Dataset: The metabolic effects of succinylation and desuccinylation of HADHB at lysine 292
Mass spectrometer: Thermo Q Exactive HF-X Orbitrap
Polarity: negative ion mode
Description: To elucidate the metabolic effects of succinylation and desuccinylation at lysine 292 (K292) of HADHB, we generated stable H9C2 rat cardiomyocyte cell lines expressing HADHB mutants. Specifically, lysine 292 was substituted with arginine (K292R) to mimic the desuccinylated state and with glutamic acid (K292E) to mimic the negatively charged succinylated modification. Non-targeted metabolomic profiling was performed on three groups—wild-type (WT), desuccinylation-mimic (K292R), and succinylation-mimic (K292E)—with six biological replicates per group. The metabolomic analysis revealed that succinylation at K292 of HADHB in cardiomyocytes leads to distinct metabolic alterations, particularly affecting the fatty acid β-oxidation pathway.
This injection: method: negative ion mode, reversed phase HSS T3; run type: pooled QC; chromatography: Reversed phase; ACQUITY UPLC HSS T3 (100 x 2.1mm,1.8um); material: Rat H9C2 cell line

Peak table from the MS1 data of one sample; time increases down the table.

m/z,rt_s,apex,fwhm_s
173.0654,483,8.3e5,6
251.1044,483,8.1e5,6
114.0551,483,7.8e5,8
118.0499,483,7.7e5,8
178.0614,483,7.6e5,8
226.0838,483,7.5e5,8
389.2916,483,7.0e5,8
150.0660,483,6.8e5,5
96.0080,483,6.7e5,11
177.0775,483,6.5e5,8
110.0349,483,6.4e5,8
185.0570,483,6.3e5,6
305.1251,483,6.3e5,8
108.0556,483,6.2e5,5
214.0725,483,6.1e5,8
250.0842,483,5.8e5,8
204.0879,483,5.7e5,11
121.0588,483,5.7e5,8
197.0571,483,5.3e5,11
123.0187,483,5.3e5,5
191.0566,483,4.9e5,11
83.0269,483,4.7e5,6
124.9985,483,4.6e5,6
229.0838,483,4.5e5,5
89.0234,483,4.4e6,11
92.0105,483,3.2e6,6
639.5565,483,2.5e6,3
283.2650,483,2.0e6,8
87.0078,483,2.0e6,11
121.0282,483,1.2e6,10
383.3160,483,9.0e5,2
101.0232,483,8.5e5,10
436.2013,483,7.6e5,6
255.1925,483,6.7e5,11
103.0025,483,5.5e5,13
406.2645,483,5.5e5,13
137.0232,483,5.2e5,10
99.0078,483,4.4e5,9
93.0082,484,1.5e6,7
134.0714,484,8.8e5,6
